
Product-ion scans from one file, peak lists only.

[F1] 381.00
#Peak m/z, height (%)
141.0000, 18
180.0000, 100
331.0000, 71
